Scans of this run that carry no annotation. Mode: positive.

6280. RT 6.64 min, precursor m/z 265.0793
- 70.065 | 7
- 81.049 | 7
- 122.074 | 100
- 136.064 | 4
- 144.051 | 24
- 158.098 | 4
- 207.878 | 4
- 223.985 | 12

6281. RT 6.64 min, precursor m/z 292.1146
- 43.036 | 25
- 60.045 | 25
- 80.047 | 25
- 81.036 | 25
- 85.067 | 25
- 89.027 | 25
- 96.048 | 25
- 99.060 | 25
- 106.048 | 25
- 109.039 | 25
- 114.048 | 25
- 121.032 | 50
- 122.078 | 100
- 126.050 | 25
- 127.038 | 25
- 130.066 | 25
- 184.178 | 50
- 223.987 | 75

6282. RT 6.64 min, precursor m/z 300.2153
- 45.033 | 4
- 57.015 | 4
- 69.071 | 4
- 70.064 | 100
- 79.995 | 4
- 84.082 | 4
- 89.069 | 4
- 97.080 | 4
- 98.094 | 9
- 110.070 | 4
- 112.092 | 22
- 121.055 | 4
- 126.061 | 4
- 133.064 | 4
- 203.113 | 36
- 223.086 | 9
- 241.163 | 29
- 300.219 | 9

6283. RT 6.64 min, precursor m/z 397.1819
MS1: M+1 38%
- 72.046 | 6
- 100.077 | 100
- 110.075 | 7
- 136.065 | 6
- 185.099 | 4
- 250.100 | 11
- 300.170 | 4

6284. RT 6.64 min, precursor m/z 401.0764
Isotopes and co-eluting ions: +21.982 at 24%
- 69.040 | 11
- 81.035 | 22
- 97.031 | 33
- 98.990 | 22
- 100.082 | 33
- 112.093 | 22
- 116.071 | 33
- 129.109 | 22
- 136.067 | 22
- 155.014 | 100
- 173.027 | 22
- 215.051 | 22
- 227.187 | 22
- 234.981 | 22
- 245.180 | 22
- 255.160 | 22
- 304.166 | 22
- 342.937 | 22

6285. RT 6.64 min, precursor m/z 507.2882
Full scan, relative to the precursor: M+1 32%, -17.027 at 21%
- 70.064 | 20
- 84.046 | 40
- 120.066 | 20
- 126.058 | 100
- 138.060 | 40
- 144.068 | 20
- 159.116 | 60
- 182.992 | 20
- 185.043 | 20
- 186.085 | 40
- 187.110 | 80
- 200.055 | 40
- 204.094 | 100
- 228.943 | 20
- 273.096 | 20
- 284.104 | 20
- 296.158 | 20
- 507.281 | 40

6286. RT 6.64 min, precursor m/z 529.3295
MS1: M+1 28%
- 86.099 | 7
- 116.071 | 7
- 126.057 | 3
- 156.000 | 3
- 168.072 | 3
- 169.116 | 3
- 170.036 | 3
- 172.086 | 7
- 186.079 | 3
- 211.137 | 7
- 213.093 | 7
- 228.156 | 10
- 251.108 | 7
- 302.175 | 10
- 374.055 | 7
- 424.279 | 7
- 512.304 | 7
- 529.337 | 100

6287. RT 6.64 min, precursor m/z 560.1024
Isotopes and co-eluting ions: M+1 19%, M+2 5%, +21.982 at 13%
- 97.027 | 4
- 136.065 | 100
- 232.092 | 5
- 348.084 | 74
- 428.059 | 16
- 524.067 | 6
- 529.334 | 6

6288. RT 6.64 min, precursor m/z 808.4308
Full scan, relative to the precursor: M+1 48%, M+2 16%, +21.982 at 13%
- 105.889 | 1
- 136.070 | 2
- 148.854 | 1
- 179.129 | 1
- 237.105 | 1
- 250.103 | 1
- 292.273 | 1
- 308.123 | 1
- 308.908 | 1
- 311.004 | 1
- 336.091 | 1
- 348.086 | 5
- 380.122 | 1
- 428.071 | 1
- 558.296 | 1
- 560.281 | 1
- 805.883 | 1
- 808.427 | 100

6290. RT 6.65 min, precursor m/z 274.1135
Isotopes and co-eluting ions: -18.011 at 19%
- 42.957 | 6
- 46.067 | 12
- 56.050 | 6
- 70.031 | 6
- 82.055 | 12
- 84.048 | 29
- 99.060 | 42
- 102.059 | 12
- 104.111 | 12
- 125.072 | 70
- 130.053 | 18
- 145.063 | 12
- 153.076 | 29
- 169.068 | 100
- 171.081 | 60
- 181.071 | 23
- 199.082 | 91
- 228.112 | 12

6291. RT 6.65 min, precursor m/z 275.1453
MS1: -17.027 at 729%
- 60.058 | 16
- 70.065 | 100
- 71.050 | 34
- 72.080 | 12
- 88.081 | 12
- 95.062 | 16
- 100.040 | 12
- 112.089 | 20
- 115.089 | 20
- 116.076 | 40
- 118.052 | 12
- 152.079 | 16
- 158.100 | 16
- 170.067 | 16
- 175.128 | 31
- 198.078 | 16
- 199.074 | 16
- 216.095 | 23

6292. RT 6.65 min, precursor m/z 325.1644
- 54.040 | 15
- 59.059 | 15
- 85.045 | 29
- 92.017 | 29
- 112.092 | 29
- 113.045 | 44
- 130.058 | 73
- 131.049 | 58
- 132.056 | 29
- 150.064 | 44
- 151.033 | 29
- 159.086 | 29
- 177.032 | 29
- 179.035 | 100
- 192.052 | 29
- 215.037 | 44
- 233.050 | 29
- 298.830 | 44

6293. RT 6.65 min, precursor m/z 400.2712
- 45.998 | 15
- 70.067 | 59
- 72.081 | 15
- 84.083 | 73
- 116.077 | 29
- 129.106 | 100
- 136.067 | 29
- 169.138 | 29
- 186.137 | 59
- 197.129 | 29
- 204.144 | 29
- 228.112 | 29
- 244.171 | 29
- 251.104 | 44
- 271.118 | 29
- 285.168 | 29
- 301.198 | 29
- 303.214 | 29

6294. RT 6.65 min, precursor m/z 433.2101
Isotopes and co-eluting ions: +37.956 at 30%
- 70.065 | 90
- 89.061 | 16
- 111.059 | 32
- 126.060 | 65
- 129.103 | 32
- 133.074 | 48
- 138.064 | 16
- 144.034 | 16
- 149.027 | 16
- 167.088 | 16
- 175.128 | 16
- 176.115 | 16
- 179.963 | 16
- 185.093 | 16
- 213.096 | 65
- 230.126 | 100
- 304.181 | 32
- 433.215 | 48

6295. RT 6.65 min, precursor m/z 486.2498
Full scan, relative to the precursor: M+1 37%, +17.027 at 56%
- 70.065 | 4
- 100.040 | 4
- 116.079 | 7
- 129.106 | 4
- 158.096 | 4
- 175.122 | 4
- 213.098 | 4
- 215.074 | 7
- 255.115 | 11
- 258.116 | 7
- 272.184 | 11
- 318.145 | 4
- 354.159 | 4
- 371.161 | 17
- 373.227 | 4
- 374.044 | 9
- 389.184 | 14
- 486.249 | 100

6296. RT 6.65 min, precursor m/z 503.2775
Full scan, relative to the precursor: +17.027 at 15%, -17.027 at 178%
- 55.969 | 3
- 70.068 | 10
- 84.083 | 3
- 101.069 | 7
- 124.070 | 3
- 129.095 | 3
- 140.073 | 3
- 175.121 | 7
- 197.090 | 3
- 211.153 | 3
- 213.122 | 3
- 242.117 | 3
- 244.107 | 3
- 245.133 | 14
- 300.172 | 7
- 369.046 | 7
- 486.236 | 18
- 503.275 | 100

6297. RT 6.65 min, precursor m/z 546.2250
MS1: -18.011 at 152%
- 43.962 | 13
- 70.064 | 13
- 116.921 | 13
- 169.097 | 13
- 174.790 | 13
- 219.168 | 13
- 248.131 | 13
- 250.118 | 13
- 258.120 | 13
- 264.120 | 26
- 308.069 | 13
- 315.164 | 13
- 331.083 | 13
- 357.220 | 13
- 385.188 | 13
- 417.084 | 13
- 503.272 | 26
- 546.222 | 100

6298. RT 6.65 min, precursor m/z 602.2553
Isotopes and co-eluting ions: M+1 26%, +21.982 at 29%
- 44.991 | 4
- 153.119 | 4
- 170.031 | 4
- 213.089 | 8
- 258.127 | 21
- 310.189 | 8
- 327.134 | 89
- 344.154 | 12
- 345.151 | 8
- 361.200 | 8
- 407.250 | 8
- 408.243 | 16
- 456.176 | 21
- 474.186 | 8
- 558.276 | 8
- 584.243 | 12
- 585.239 | 8
- 602.248 | 100

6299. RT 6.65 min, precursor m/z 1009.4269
- 62.051 | 3
- 143.115 | 3
- 157.180 | 3
- 163.016 | 3
- 174.045 | 3
- 213.100 | 3
- 258.123 | 3
- 266.746 | 3
- 272.943 | 3
- 276.163 | 3
- 302.206 | 6
- 319.183 | 3
- 327.134 | 15
- 330.076 | 3
- 344.141 | 3
- 538.270 | 6
- 602.258 | 12
- 1009.421 | 100

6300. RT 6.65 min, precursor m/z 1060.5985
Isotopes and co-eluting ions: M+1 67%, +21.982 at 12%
- 76.903 | 1
- 181.994 | 1
- 293.336 | 1
- 346.052 | 1
- 361.432 | 1
- 370.276 | 1
- 501.178 | 1
- 506.579 | 1
- 528.061 | 1
- 564.587 | 1
- 580.296 | 1
- 663.221 | 1
- 747.692 | 1
- 1009.215 | 6
- 1009.434 | 7
- 1009.541 | 4
- 1057.332 | 3
- 1060.602 | 100

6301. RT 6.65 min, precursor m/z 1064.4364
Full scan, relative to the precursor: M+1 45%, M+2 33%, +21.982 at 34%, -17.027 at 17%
- 89.987 | 10
- 92.985 | 10
- 327.286 | 10
- 342.680 | 10
- 367.065 | 10
- 381.921 | 10
- 523.569 | 10
- 537.582 | 10
- 581.220 | 10
- 600.869 | 10
- 611.245 | 10
- 665.228 | 10
- 666.152 | 10
- 761.242 | 21
- 773.321 | 21
- 1046.416 | 21
- 1060.598 | 100
- 1064.441 | 31

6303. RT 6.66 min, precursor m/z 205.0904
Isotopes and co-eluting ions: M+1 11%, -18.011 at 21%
- 84.048 | 100
- 96.048 | 3
- 102.059 | 23
- 130.055 | 40
- 148.065 | 8
- 170.049 | 3

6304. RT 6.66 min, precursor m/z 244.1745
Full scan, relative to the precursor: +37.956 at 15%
- 56.053 | 4
- 70.069 | 8
- 84.082 | 100
- 101.010 | 4
- 102.056 | 4
- 116.074 | 6
- 130.052 | 8
- 185.097 | 6

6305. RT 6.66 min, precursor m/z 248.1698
- 56.050 | 10
- 57.032 | 5
- 60.053 | 5
- 70.069 | 5
- 71.963 | 5
- 74.062 | 40
- 84.083 | 100
- 85.029 | 5
- 88.045 | 5
- 97.041 | 5
- 98.100 | 5
- 100.040 | 5
- 122.073 | 5
- 124.042 | 10
- 126.028 | 5
- 129.109 | 10
- 130.092 | 29
- 132.090 | 5

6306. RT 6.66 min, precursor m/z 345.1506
- 70.067 | 79
- 81.034 | 13
- 84.084 | 13
- 98.990 | 19
- 114.006 | 13
- 142.055 | 19
- 152.040 | 19
- 155.089 | 19
- 175.000 | 13
- 176.084 | 13
- 177.042 | 19
- 199.022 | 69
- 203.048 | 13
- 253.038 | 26
- 279.072 | 32
- 283.056 | 26
- 310.065 | 100
- 328.075 | 19

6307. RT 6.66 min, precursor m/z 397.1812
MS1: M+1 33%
- 72.046 | 4
- 100.077 | 100
- 136.069 | 6
- 250.103 | 16
- 298.116 | 4

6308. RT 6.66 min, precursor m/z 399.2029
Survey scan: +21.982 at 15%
- 70.066 | 72
- 97.033 | 38
- 100.080 | 100
- 101.085 | 25
- 102.060 | 25
- 116.073 | 38
- 136.065 | 75
- 141.105 | 25
- 163.047 | 25
- 173.101 | 25
- 199.112 | 51
- 213.128 | 25
- 215.080 | 25
- 227.105 | 38
- 250.105 | 98
- 284.135 | 51
- 285.903 | 25
- 340.934 | 63

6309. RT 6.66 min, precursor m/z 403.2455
- 43.998 | 12
- 70.062 | 23
- 72.047 | 12
- 72.930 | 12
- 84.047 | 12
- 95.037 | 12
- 116.079 | 12
- 127.092 | 12
- 129.063 | 12
- 130.060 | 12
- 175.123 | 77
- 199.116 | 23
- 225.078 | 23
- 227.111 | 23
- 269.139 | 23
- 304.172 | 23
- 386.226 | 23
- 403.249 | 100

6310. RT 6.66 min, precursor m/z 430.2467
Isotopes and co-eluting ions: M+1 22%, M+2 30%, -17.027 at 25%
- 70.069 | 5
- 84.083 | 17
- 102.055 | 5
- 116.073 | 10
- 122.073 | 18
- 123.080 | 5
- 129.106 | 100
- 147.081 | 5
- 156.065 | 7
- 169.103 | 5
- 186.129 | 80
- 227.145 | 5
- 244.151 | 5
- 267.155 | 10
- 279.154 | 7
- 297.163 | 23
- 300.121 | 5
- 315.172 | 7

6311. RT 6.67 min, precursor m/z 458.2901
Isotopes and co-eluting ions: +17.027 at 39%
- 70.068 | 23
- 120.087 | 23
- 129.103 | 42
- 157.112 | 31
- 226.125 | 23
- 237.138 | 31
- 244.175 | 100
- 297.158 | 23
- 302.189 | 39
- 335.234 | 23
- 343.185 | 23
- 346.055 | 64
- 353.245 | 39
- 361.189 | 23
- 371.250 | 31
- 399.246 | 31
- 440.276 | 55
- 441.271 | 65

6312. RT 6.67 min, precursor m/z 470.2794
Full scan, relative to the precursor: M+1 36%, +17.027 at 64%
- 70.068 | 7
- 84.086 | 4
- 129.106 | 36
- 208.077 | 7
- 209.098 | 4
- 213.126 | 100
- 226.161 | 4
- 238.091 | 4
- 240.138 | 4
- 243.050 | 4
- 291.080 | 4
- 295.103 | 9
- 302.180 | 4
- 337.202 | 9
- 355.218 | 9
- 386.105 | 15
- 458.307 | 11
- 470.286 | 16

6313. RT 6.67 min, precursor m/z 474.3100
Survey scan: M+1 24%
- 60.083 | 2
- 70.066 | 4
- 74.063 | 4
- 84.082 | 5
- 101.110 | 2
- 116.071 | 4
- 129.104 | 39
- 130.088 | 2
- 144.067 | 2
- 171.116 | 4
- 189.169 | 6
- 212.147 | 4
- 230.156 | 12
- 244.173 | 4
- 323.183 | 16
- 341.201 | 6
- 377.226 | 4
- 474.311 | 100

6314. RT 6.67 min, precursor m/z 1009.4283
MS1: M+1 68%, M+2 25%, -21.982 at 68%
- 91.896 | 10
- 129.109 | 42
- 159.112 | 10
- 212.141 | 10
- 230.167 | 21
- 245.112 | 10
- 259.715 | 10
- 261.137 | 10
- 266.703 | 10
- 270.051 | 10
- 281.172 | 10
- 323.201 | 10
- 331.116 | 10
- 341.144 | 10
- 377.207 | 10
- 433.412 | 10
- 474.308 | 100
- 573.410 | 10

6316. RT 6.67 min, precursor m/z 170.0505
- 56.050 | 8
- 68.053 | 12
- 81.046 | 11
- 83.064 | 50
- 95.062 | 13
- 96.072 | 57
- 97.080 | 11
- 109.080 | 15
- 124.092 | 100
- 125.074 | 6

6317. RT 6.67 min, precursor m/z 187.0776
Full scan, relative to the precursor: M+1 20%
- 44.047 | 19
- 55.034 | 19
- 60.057 | 19
- 62.930 | 38
- 68.049 | 19
- 70.068 | 19
- 76.076 | 19
- 81.069 | 19
- 83.062 | 94
- 84.050 | 19
- 84.995 | 19
- 88.027 | 19
- 95.058 | 19
- 96.070 | 100
- 97.077 | 56
- 109.083 | 56
- 124.094 | 94
- 125.068 | 38

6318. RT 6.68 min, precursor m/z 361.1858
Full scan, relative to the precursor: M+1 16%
- 70.069 | 7
- 84.082 | 100
- 86.098 | 5
- 88.041 | 46
- 100.040 | 15
- 101.104 | 7
- 122.075 | 5
- 123.058 | 5
- 129.106 | 76
- 130.090 | 45
- 147.117 | 39
- 184.078 | 5
- 187.076 | 5
- 209.104 | 7
- 215.123 | 7
- 226.125 | 23
- 245.120 | 9
- 262.144 | 25

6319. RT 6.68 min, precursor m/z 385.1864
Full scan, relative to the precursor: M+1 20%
- 70.067 | 100
- 116.073 | 33
- 127.086 | 8
- 134.032 | 11
- 136.065 | 31
- 155.086 | 13
- 171.081 | 5
- 196.062 | 6
- 198.131 | 13
- 213.094 | 6
- 231.108 | 10
- 270.118 | 59
- 288.136 | 5
- 385.191 | 5

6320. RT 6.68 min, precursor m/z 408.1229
- 70.066 | 100
- 116.076 | 40
- 137.071 | 20
- 142.038 | 40
- 144.063 | 40
- 176.046 | 40
- 180.114 | 40
- 185.099 | 40
- 198.139 | 40
- 208.105 | 40
- 236.102 | 40
- 243.052 | 60
- 253.130 | 40
- 261.066 | 60
- 270.120 | 60
- 293.098 | 40
- 333.081 | 40
- 390.186 | 40

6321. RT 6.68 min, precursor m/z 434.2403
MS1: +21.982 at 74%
- 51.044 | 33
- 78.989 | 33
- 84.082 | 100
- 128.903 | 33
- 129.100 | 33
- 134.097 | 33
- 137.069 | 33
- 147.110 | 67
- 156.081 | 33
- 180.097 | 33
- 186.135 | 33
- 188.783 | 33
- 204.142 | 67
- 213.092 | 67
- 214.102 | 33
- 230.129 | 67
- 231.125 | 33
- 244.103 | 33

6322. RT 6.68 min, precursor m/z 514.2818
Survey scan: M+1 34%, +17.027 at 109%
- 70.068 | 50
- 79.991 | 50
- 116.050 | 50
- 136.062 | 50
- 156.081 | 50
- 173.098 | 50
- 175.126 | 50
- 184.112 | 50
- 186.089 | 50
- 206.065 | 50
- 229.128 | 50
- 243.111 | 100
- 250.101 | 50
- 269.134 | 100
- 368.038 | 100
- 384.205 | 100
- 399.213 | 100
- 417.225 | 100

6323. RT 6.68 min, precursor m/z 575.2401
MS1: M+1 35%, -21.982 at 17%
- 49.957 | 2
- 116.073 | 2
- 127.988 | 2
- 130.906 | 2
- 131.026 | 2
- 195.120 | 2
- 222.107 | 2
- 231.106 | 2
- 234.085 | 2
- 243.098 | 2
- 289.096 | 2
- 298.114 | 2
- 309.135 | 3
- 407.241 | 5
- 429.174 | 7
- 504.213 | 3
- 514.269 | 7
- 575.243 | 100

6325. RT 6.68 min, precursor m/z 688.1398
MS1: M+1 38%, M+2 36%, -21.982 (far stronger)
- 86.100 | 11
- 110.078 | 11
- 173.029 | 11
- 246.109 | 11
- 250.101 | 43
- 251.164 | 11
- 261.132 | 11
- 273.138 | 11
- 302.045 | 11
- 439.042 | 21
- 514.071 | 21
- 518.040 | 21
- 536.052 | 21
- 649.124 | 100
- 666.363 | 21
- 670.312 | 21
- 671.081 | 32
- 688.138 | 32

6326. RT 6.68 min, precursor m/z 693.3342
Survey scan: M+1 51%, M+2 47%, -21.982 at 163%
- 57.960 | 100
- 84.052 | 50
- 152.038 | 50
- 183.148 | 50
- 254.070 | 50
- 295.279 | 50
- 329.214 | 50
- 345.078 | 50
- 346.677 | 50
- 352.078 | 50
- 376.173 | 50
- 379.369 | 50
- 385.178 | 50
- 410.885 | 50
- 439.044 | 100
- 439.419 | 50
- 490.183 | 50
- 492.214 | 50

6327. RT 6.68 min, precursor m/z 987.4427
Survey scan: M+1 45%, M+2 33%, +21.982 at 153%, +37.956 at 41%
- 46.997 | 6
- 318.085 | 6
- 328.396 | 6
- 384.221 | 6
- 394.853 | 6
- 454.038 | 6
- 558.572 | 6
- 667.964 | 6
- 680.110 | 6
- 693.069 | 6
- 693.350 | 32
- 699.901 | 6
- 794.506 | 6
- 864.379 | 6
- 867.708 | 6
- 903.472 | 13
- 935.196 | 6
- 987.431 | 100

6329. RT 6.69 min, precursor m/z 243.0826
- 70.067 | 100
- 71.046 | 50
- 84.082 | 50
- 95.064 | 50
- 110.072 | 100
- 112.080 | 50
- 123.061 | 50
- 140.078 | 50
- 151.038 | 50
- 151.904 | 43
- 153.078 | 43
- 156.060 | 43
- 159.939 | 50
- 169.046 | 50
- 190.063 | 50
- 213.851 | 50
- 222.235 | 50
- 232.956 | 50

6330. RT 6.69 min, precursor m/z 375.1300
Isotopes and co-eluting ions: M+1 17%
- 70.067 | 8
- 110.038 | 100
- 115.039 | 4
- 128.048 | 44
- 152.053 | 4
- 153.079 | 4
- 188.055 | 4
- 197.074 | 5
- 225.070 | 6
- 243.085 | 17

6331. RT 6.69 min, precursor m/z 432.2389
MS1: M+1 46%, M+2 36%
- 89.065 | 21
- 110.039 | 28
- 113.076 | 14
- 128.054 | 14
- 129.101 | 21
- 129.859 | 7
- 130.100 | 7
- 175.128 | 14
- 179.057 | 14
- 186.129 | 21
- 240.110 | 28
- 260.141 | 14
- 269.127 | 21
- 308.103 | 14
- 397.210 | 14
- 415.144 | 14
- 415.270 | 14
- 432.233 | 100

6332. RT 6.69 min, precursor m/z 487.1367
- 70.067 | 38
- 129.106 | 31
- 152.043 | 23
- 199.112 | 15
- 226.163 | 100
- 227.115 | 15
- 233.069 | 15
- 242.117 | 23
- 243.061 | 15
- 258.116 | 23
- 259.115 | 23
- 283.197 | 15
- 308.098 | 31
- 340.070 | 23
- 343.255 | 38
- 374.172 | 15
- 388.234 | 15
- 469.287 | 23

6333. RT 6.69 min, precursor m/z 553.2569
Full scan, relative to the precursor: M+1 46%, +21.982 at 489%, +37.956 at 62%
- 58.065 | 25
- 70.066 | 25
- 143.181 | 25
- 145.184 | 25
- 155.089 | 25
- 156.046 | 25
- 191.974 | 25
- 197.965 | 25
- 204.110 | 75
- 208.075 | 25
- 213.089 | 25
- 226.123 | 25
- 229.123 | 25
- 231.095 | 25
- 308.118 | 50
- 330.081 | 50
- 407.190 | 50
- 487.315 | 100

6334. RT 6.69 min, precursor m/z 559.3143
- 84.086 | 50
- 86.099 | 50
- 102.090 | 50
- 123.122 | 50
- 136.062 | 100
- 204.092 | 50
- 204.203 | 50
- 221.973 | 50
- 232.090 | 100
- 233.091 | 50
- 245.105 | 50
- 268.125 | 50
- 348.084 | 100
- 357.101 | 50
- 369.036 | 50
- 428.059 | 100
- 541.081 | 100
- 553.194 | 100

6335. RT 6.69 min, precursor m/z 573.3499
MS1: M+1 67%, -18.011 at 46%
- 43.912 | 50
- 70.080 | 50
- 86.098 | 50
- 127.010 | 50
- 137.972 | 50
- 248.175 | 50
- 274.095 | 50
- 278.750 | 50
- 285.216 | 50
- 296.117 | 50
- 308.155 | 50
- 345.091 | 50
- 354.664 | 50
- 394.333 | 50
- 413.730 | 100
- 458.282 | 50
- 495.850 | 50
- 529.140 | 100

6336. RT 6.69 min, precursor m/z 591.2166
- 53.940 | 33
- 95.902 | 33
- 102.871 | 33
- 126.058 | 33
- 138.065 | 33
- 204.100 | 33
- 226.132 | 33
- 230.124 | 33
- 235.737 | 33
- 282.146 | 33
- 308.098 | 33
- 326.735 | 33
- 339.358 | 33
- 342.238 | 33
- 355.064 | 33
- 371.361 | 33
- 573.350 | 67
- 591.221 | 100

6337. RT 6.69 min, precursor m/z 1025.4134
- 184.889 | 12
- 305.361 | 12
- 326.402 | 12
- 340.065 | 12
- 343.693 | 12
- 353.398 | 12
- 390.402 | 12
- 423.000 | 12
- 435.060 | 12
- 480.375 | 12
- 495.127 | 12
- 498.683 | 12
- 501.559 | 12
- 524.170 | 12
- 581.848 | 12
- 663.688 | 24
- 837.567 | 24
- 1025.411 | 100

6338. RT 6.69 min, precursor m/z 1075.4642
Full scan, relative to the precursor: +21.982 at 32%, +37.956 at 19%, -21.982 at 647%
- 52.050 | 8
- 55.970 | 8
- 182.009 | 8
- 263.187 | 8
- 284.893 | 8
- 293.952 | 8
- 370.985 | 8
- 381.394 | 8
- 388.001 | 8
- 493.131 | 8
- 501.329 | 8
- 512.323 | 8
- 553.604 | 8
- 559.393 | 8
- 566.445 | 8
- 1025.429 | 33
- 1057.406 | 17
- 1075.470 | 100

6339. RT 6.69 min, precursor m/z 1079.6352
- 217.013 | 9
- 259.760 | 9
- 300.681 | 9
- 460.092 | 9
- 477.291 | 9
- 486.085 | 9
- 487.095 | 9
- 510.864 | 9
- 515.659 | 9
- 527.173 | 9
- 532.138 | 9
- 563.035 | 9
- 626.977 | 9
- 683.747 | 9
- 685.365 | 9
- 1025.969 | 19
- 1075.470 | 47
- 1079.622 | 100

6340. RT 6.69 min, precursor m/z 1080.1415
- 171.981 | 9
- 184.056 | 9
- 193.172 | 9
- 221.988 | 9
- 238.169 | 9
- 279.858 | 9
- 318.097 | 9
- 321.843 | 9
- 330.087 | 9
- 333.217 | 9
- 333.725 | 9
- 352.004 | 9
- 364.256 | 9
- 438.918 | 9
- 453.095 | 9
- 455.267 | 9
- 1062.471 | 18
- 1080.134 | 100

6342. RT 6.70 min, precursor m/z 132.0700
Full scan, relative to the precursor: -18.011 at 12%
- 41.040 | 13
- 42.035 | 4
- 43.030 | 9
- 44.051 | 49
- 45.053 | 4
- 46.013 | 4
- 47.060 | 4
- 48.063 | 4
- 53.988 | 4
- 56.050 | 4
- 58.070 | 9
- 62.931 | 100
- 68.051 | 43
- 69.073 | 13
- 70.066 | 4
- 73.012 | 4
- 86.064 | 25
- 90.057 | 13

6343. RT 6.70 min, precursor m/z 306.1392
- 56.050 | 13
- 74.062 | 100
- 76.041 | 14
- 84.046 | 62
- 85.043 | 13
- 92.021 | 7
- 102.055 | 6
- 112.043 | 7
- 113.040 | 8
- 130.053 | 65
- 131.050 | 28
- 159.084 | 23
- 160.010 | 9
- 169.065 | 6
- 177.038 | 27
- 181.068 | 16
- 185.040 | 10
- 231.108 | 6

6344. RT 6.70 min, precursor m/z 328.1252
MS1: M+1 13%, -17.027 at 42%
- 70.068 | 32
- 74.063 | 61
- 83.059 | 16
- 84.046 | 45
- 92.017 | 16
- 98.986 | 24
- 110.073 | 72
- 112.044 | 16
- 130.053 | 100
- 131.053 | 24
- 138.060 | 16
- 152.034 | 16
- 177.041 | 24
- 185.044 | 24
- 199.072 | 44
- 231.110 | 32
- 239.072 | 40
- 283.103 | 24

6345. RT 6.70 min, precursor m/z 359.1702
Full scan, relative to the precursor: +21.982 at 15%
- 52.006 | 5
- 58.063 | 5
- 70.068 | 100
- 88.078 | 23
- 115.053 | 9
- 116.074 | 9
- 125.071 | 9
- 126.043 | 5
- 155.084 | 14
- 175.123 | 14
- 181.104 | 9
- 184.085 | 9
- 185.099 | 9
- 212.108 | 9
- 244.173 | 9
- 261.130 | 14
- 319.066 | 9
- 329.209 | 9

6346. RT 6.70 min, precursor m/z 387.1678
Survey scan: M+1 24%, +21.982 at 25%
- 70.068 | 3
- 86.098 | 10
- 125.010 | 3
- 136.067 | 3
- 184.081 | 100

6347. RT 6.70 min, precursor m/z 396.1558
- 120.047 | 100
- 184.081 | 6
- 259.097 | 4

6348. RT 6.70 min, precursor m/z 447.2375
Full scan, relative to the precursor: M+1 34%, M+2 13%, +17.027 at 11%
- 70.069 | 40
- 112.041 | 40
- 115.092 | 40
- 120.052 | 100
- 129.074 | 20
- 130.053 | 20
- 140.085 | 20
- 148.130 | 20
- 149.024 | 20
- 175.102 | 20
- 203.154 | 40
- 213.126 | 40
- 255.110 | 40
- 273.133 | 40
- 314.197 | 40
- 332.199 | 100
- 360.151 | 80
- 429.223 | 40

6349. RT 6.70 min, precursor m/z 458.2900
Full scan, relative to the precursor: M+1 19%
- 70.067 | 6
- 84.082 | 3
- 112.092 | 4
- 129.104 | 15
- 157.114 | 9
- 226.125 | 4
- 237.151 | 8
- 302.189 | 4
- 335.231 | 6
- 343.190 | 4
- 346.047 | 11
- 353.242 | 10
- 354.217 | 4
- 399.243 | 7
- 440.282 | 12
- 441.262 | 15
- 447.236 | 6
- 458.288 | 100

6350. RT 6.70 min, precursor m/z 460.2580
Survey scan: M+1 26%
- 70.067 | 14
- 84.082 | 14
- 129.108 | 100
- 147.117 | 14
- 179.129 | 14
- 185.099 | 14
- 198.131 | 14
- 216.147 | 34
- 244.182 | 20
- 267.155 | 14
- 296.105 | 14
- 309.167 | 27
- 327.172 | 14
- 331.214 | 14
- 345.192 | 14
- 440.273 | 20
- 458.294 | 47
- 460.261 | 50

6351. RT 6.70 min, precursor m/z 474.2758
- 81.038 | 4
- 129.106 | 100
- 184.079 | 14
- 185.082 | 8
- 212.143 | 5
- 213.096 | 5
- 230.161 | 18
- 244.175 | 5
- 246.041 | 5
- 247.045 | 5
- 264.111 | 10
- 265.115 | 20
- 281.170 | 5
- 323.183 | 16
- 341.191 | 5
- 344.081 | 25
- 345.080 | 59
- 474.275 | 33

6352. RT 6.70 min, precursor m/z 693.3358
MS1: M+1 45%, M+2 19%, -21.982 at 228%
- 51.998 | 14
- 70.063 | 14
- 111.068 | 14
- 129.106 | 100
- 139.995 | 14
- 156.078 | 28
- 184.079 | 41
- 185.080 | 28
- 190.026 | 14
- 194.202 | 14
- 230.154 | 41
- 264.109 | 28
- 265.128 | 28
- 323.186 | 41
- 344.089 | 41
- 345.080 | 88
- 386.188 | 28
- 474.275 | 93

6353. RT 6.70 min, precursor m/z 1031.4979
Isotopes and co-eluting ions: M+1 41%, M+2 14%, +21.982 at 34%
- 204.092 | 5
- 292.114 | 3
- 366.155 | 9
- 375.238 | 25
- 454.170 | 4
- 489.278 | 8
- 578.327 | 100
- 651.321 | 3
- 657.259 | 27
- 740.390 | 26
- 1031.500 | 67

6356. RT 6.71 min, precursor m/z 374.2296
- 68.051 | 5
- 70.067 | 100
- 132.072 | 7
- 136.067 | 5

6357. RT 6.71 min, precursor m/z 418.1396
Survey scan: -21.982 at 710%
- 67.908 | 33
- 70.067 | 67
- 82.972 | 33
- 88.041 | 33
- 102.060 | 67
- 112.839 | 33
- 120.049 | 67
- 130.048 | 33
- 132.171 | 33
- 142.028 | 33
- 169.065 | 67
- 197.112 | 100
- 267.877 | 67
- 272.151 | 67
- 289.093 | 67
- 299.097 | 67
- 361.197 | 67
- 374.232 | 67

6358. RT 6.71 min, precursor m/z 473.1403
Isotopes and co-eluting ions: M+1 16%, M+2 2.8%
- 81.034 | 3
- 184.079 | 22
- 246.039 | 11
- 264.109 | 32
- 344.078 | 100

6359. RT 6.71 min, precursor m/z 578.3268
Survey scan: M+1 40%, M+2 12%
- 126.058 | 6
- 184.079 | 23
- 187.112 | 5
- 189.126 | 20
- 204.094 | 9
- 246.039 | 7
- 264.111 | 28
- 286.195 | 7
- 344.078 | 100
- 375.238 | 10

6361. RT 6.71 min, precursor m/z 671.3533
- 138.058 | 12
- 141.110 | 6
- 144.067 | 6
- 168.072 | 6
- 169.107 | 6
- 172.058 | 12
- 184.904 | 6
- 186.083 | 25
- 204.090 | 31
- 220.829 | 6
- 221.086 | 6
- 221.797 | 6
- 266.171 | 12
- 300.170 | 38
- 397.216 | 12
- 468.258 | 100
- 503.247 | 35
- 657.342 | 12

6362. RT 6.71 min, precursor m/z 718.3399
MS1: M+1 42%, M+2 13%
- 81.106 | 8
- 129.106 | 16
- 129.893 | 8
- 136.064 | 8
- 161.127 | 8
- 171.029 | 8
- 184.081 | 8
- 244.133 | 8
- 289.978 | 8
- 293.194 | 8
- 341.196 | 8
- 351.032 | 8
- 357.180 | 8
- 385.939 | 16
- 468.273 | 16
- 474.265 | 24
- 671.339 | 39
- 718.350 | 100

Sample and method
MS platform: ABI Sciex 6600 TripleTOF
Study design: Untargeted metabolomics of MCF-7 breast cancer cells comparing control cells with YEATS4 knockdown cells. The study tests how this histone crotonylation reader affects fatty acid metabolism. Pooled QC samples were also run.
Run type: pooled QC
This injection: sample source: MCF-7 cell; treatment: quality control; material: Breast cancer cells; chromatography: Reversed phase; ACQUITY UPLC BEH Amide (100 x 2.1mm,1.7um)
Study: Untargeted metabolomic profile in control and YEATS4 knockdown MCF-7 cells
